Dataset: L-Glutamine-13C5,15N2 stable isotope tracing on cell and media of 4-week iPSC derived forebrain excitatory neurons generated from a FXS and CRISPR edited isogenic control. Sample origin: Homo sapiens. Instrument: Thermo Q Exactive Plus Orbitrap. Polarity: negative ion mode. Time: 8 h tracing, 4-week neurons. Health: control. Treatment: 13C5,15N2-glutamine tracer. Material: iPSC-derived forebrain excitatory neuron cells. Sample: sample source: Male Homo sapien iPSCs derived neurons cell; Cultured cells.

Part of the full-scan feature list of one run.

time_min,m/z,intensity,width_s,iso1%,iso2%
7.95,316.130,2.5e6,13,7,-
7.95,95.013,1.7e6,20,-,-
7.95,83.012,1.3e6,8,-,-
7.95,125.023,1.2e6,31,-,-
7.95,336.108,7.7e5,8,-,-
7.95,137.035,7.1e5,14,-,-
7.95,308.112,6.9e5,13,18,-
7.95,549.175,6.3e5,19,-,-
7.98,194.083,3.0e7,11,2,1
7.98,113.023,2.1e7,28,7,1
7.98,89.023,1.6e7,8,4,5
7.98,161.045,1.3e7,31,8,1
7.98,101.023,9.5e6,23,5,-
7.98,130.086,8.4e6,8,-,-
7.98,237.091,5.8e6,23,-,-
7.98,85.028,5.2e6,6,-,-
7.98,181.084,4.3e6,11,7,-
7.98,143.034,4.1e6,25,-,-
7.98,119.034,3.9e6,17,-,-
7.98,359.120,2.8e6,14,15,-
7.98,131.034,1.9e6,28,8,-
7.98,307.115,1.6e6,11,12,16
7.98,75.007,1.4e6,13,-,-
7.98,149.045,1.1e6,16,-,-
7.98,73.028,7.5e5,34,-,-
7.98,99.007,6.6e5,33,-,-
7.98,97.028,6.1e5,30,-,-
7.98,225.061,5.1e5,27,-,-
7.98,315.129,9.9e6,14,-,-
8.00,281.027,3.8e6,10,-,-
8.00,269.133,2.7e6,10,-,-
8.00,87.007,2.7e6,6,-,-
8.00,149.089,1.2e6,10,-,-
8.00,346.056,1.1e6,8,11,-
8.00,314.107,9.9e5,12,-,-
8.00,154.075,8.1e5,6,-,-
8.00,193.079,8.1e5,13,-,-
8.00,314.111,7.1e5,12,-,-
8.00,193.086,6.4e5,11,-,-
8.00,196.072,6.3e5,16,-,-
8.00,136.064,4.9e5,8,-,-
8.00,316.115,2.3e6,14,15,-
8.02,195.050,2.1e7,13,6,2
8.02,501.179,1.3e6,21,-,-
8.03,629.259,1.0e6,7,12,-
8.03,270.066,8.4e5,8,-,-
8.05,502.175,4.6e6,21,14,-
8.05,107.078,1.5e6,7,-,-
8.05,331.132,5.9e5,11,-,-
8.05,489.189,1.3e6,8,9,2
8.07,332.136,2.6e7,11,7,2
8.07,146.058,1.7e6,16,19,16
8.07,176.056,9.4e5,17,-,-
8.07,150.078,8.4e5,16,-,-
8.07,555.155,7.3e5,11,22,6
8.09,152.072,3.2e8,16,0,1
8.09,134.061,2.4e7,16,-,-
8.09,151.069,8.7e6,16,-,-
8.09,151.075,7.1e6,14,12,3
8.09,145.061,4.0e6,14,15,14
8.09,383.100,2.5e6,12,15,-
8.09,146.045,1.9e6,4,-,-
8.09,116.050,1.4e6,16,-,-
8.09,132.045,9.7e5,16,-,-
8.09,124.006,8.6e5,13,-,-
8.09,382.104,7.6e5,10,-,-
8.09,133.058,6.7e5,13,-,-
8.09,89.055,6.5e5,14,-,-
8.09,104.034,6.5e5,7,-,-
8.09,87.039,6.5e5,23,-,-
8.09,150.065,5.3e5,16,-,-
8.12,94.979,4.2e6,8,-,-
8.12,236.077,5.8e5,20,12,-
8.12,133.064,5.3e5,17,-,-
8.14,106.040,7.4e6,7,-,-
8.14,83.024,1.3e6,11,-,-
8.14,91.029,1.2e6,8,-,-
8.14,133.051,1.0e6,10,-,-
8.14,136.050,8.4e5,8,-,-
8.14,147.067,5.5e5,10,-,-
8.14,152.090,4.8e5,8,-,-
8.16,454.138,1.4e6,11,18,5
8.16,107.078,1.4e6,7,-,-
8.16,340.122,1.1e6,10,-,-
8.16,152.132,5.4e5,6,-,-
8.19,134.048,1.7e7,17,0,-
8.19,104.034,8.7e5,6,-,-
8.19,131.035,7.3e5,4,-,-
8.19,305.153,5.6e5,13,-,-
8.19,152.061,5.6e5,11,-,-
8.19,480.203,5.1e5,14,19,14
8.21,266.088,1.5e7,13,9,2
8.21,146.045,5.0e6,11,6,-
8.21,222.098,9.4e5,11,10,-
8.21,131.045,4.8e5,7,-,-
8.22,327.135,4.7e6,18,0,2
8.24,130.086,7.6e6,108,-,-
8.24,441.151,1.0e6,11,16,2
8.24,502.197,6.0e5,14,-,-
8.26,494.190,2.8e6,11,13,4
8.28,193.035,1.5e6,19,-,-
8.29,341.109,6.5e5,15,-,-
8.31,106.040,1.2e7,4,5,2
8.31,107.035,5.5e6,6,4,-
8.31,132.056,3.2e6,6,-,-
8.31,145.051,2.5e6,6,8,-
8.31,83.024,2.4e6,6,-,-
8.31,131.035,1.4e6,6,-,-
8.31,118.040,1.3e6,6,-,-
8.31,134.035,1.2e6,6,-,-
8.31,122.035,1.2e6,6,-,-
8.31,157.051,1.1e6,6,-,-
8.31,171.067,1.1e6,6,-,-
8.31,136.051,1.1e6,6,-,-
8.31,130.040,1.0e6,6,-,-
8.31,159.067,8.9e5,6,-,-
8.31,186.078,8.0e5,6,-,-
8.31,175.062,7.1e5,6,-,-
8.31,162.066,5.9e5,6,-,-
8.31,172.062,4.9e5,6,-,-
8.31,198.078,4.9e5,6,-,-
8.35,174.054,1.0e6,27,-,-
8.38,265.083,1.6e6,13,-,-
8.38,329.125,5.4e5,13,-,-
8.45,104.034,5.9e6,4,-,-
8.50,104.034,1.7e7,4,-,-
8.52,279.098,6.0e5,13,-,-
8.55,284.099,1.9e6,14,11,-
8.57,74.023,2.7e6,14,3,-
8.57,231.060,1.8e6,12,8,-
8.57,151.062,1.3e6,12,-,-
8.57,105.037,6.4e5,12,-,-
8.57,105.031,4.9e5,12,-,-
8.57,446.152,7.8e5,11,17,-
8.57,278.001,6.7e5,14,-,-
8.59,281.087,5.5e5,16,10,-
8.62,174.040,3.3e6,10,7,-
8.64,104.034,1.5e7,7,-,-
8.67,106.040,1.0e7,10,6,-
8.67,145.051,2.4e6,15,8,-
8.67,136.051,9.2e5,12,-,-
8.72,136.043,9.3e5,10,-,-
8.74,94.979,5.3e6,40,-,-
8.76,107.035,5.0e6,15,-,-
8.76,91.029,1.6e6,17,-,-
8.76,131.035,1.5e6,12,-,-
8.76,171.067,1.0e6,12,-,-
8.76,189.078,5.6e5,12,-,-
8.76,90.008,5.5e5,12,-,-
8.86,94.979,5.0e6,6,-,-
8.96,94.979,4.6e6,52,-,-
9.15,83.024,1.8e6,22,-,-
9.15,112.039,1.7e6,28,6,-
9.15,136.051,1.0e6,17,-,-
9.17,190.017,5.2e5,28,-,-
9.27,239.017,1.2e6,11,7,10
9.32,237.091,3.6e6,3,9,4
9.39,307.152,5.5e6,12,13,2
9.46,193.035,2.7e6,22,-,-
9.56,179.055,6.9e6,13,7,1
9.56,133.013,1.2e6,14,12,14
9.75,106.040,9.4e6,12,6,-
9.75,109.040,3.2e6,46,-,-
9.75,132.056,2.7e6,30,7,2
9.75,83.024,2.3e6,46,-,-
9.75,136.051,1.1e6,26,-,-
9.75,82.029,9.8e5,46,-,-
9.75,159.067,8.9e5,39,7,-
9.75,150.066,7.5e5,46,8,-
9.75,189.078,5.7e5,24,-,-
9.75,110.035,5.0e5,32,-,-
9.78,237.091,3.3e6,3,8,-
9.80,281.108,1.1e6,14,17,1
9.83,106.040,9.5e6,13,-,-
9.87,76.969,7.0e5,104,-,-
9.90,335.158,6.1e6,12,12,2
9.92,215.115,8.8e5,11,9,-
9.93,469.204,3.5e6,12,21,-
9.95,94.979,4.8e6,17,-,-
9.95,80.964,5.5e5,236,-,-
9.97,307.151,8.9e6,12,14,2
9.97,263.162,7.0e5,11,-,-
9.99,187.108,2.1e6,13,9,-
9.99,615.311,7.0e5,10,28,7
10.02,107.035,5.4e6,30,4,-
10.02,132.056,2.7e6,16,-,-
10.02,145.051,2.5e6,29,8,5
10.02,91.029,1.7e6,46,-,-
10.02,131.035,1.7e6,10,7,22
10.02,122.035,1.5e6,24,4,-
10.02,148.051,1.4e6,26,-,-
10.02,121.051,1.2e6,46,-,-
10.02,118.040,1.2e6,46,6,-
10.02,120.056,1.1e6,46,6,-
10.02,136.051,1.1e6,16,6,-
10.02,163.062,1.1e6,26,-,-
10.02,134.035,1.1e6,46,8,-
10.02,157.051,1.0e6,16,9,-
10.02,130.040,1.0e6,26,6,12
10.02,105.045,1.0e6,46,-,-
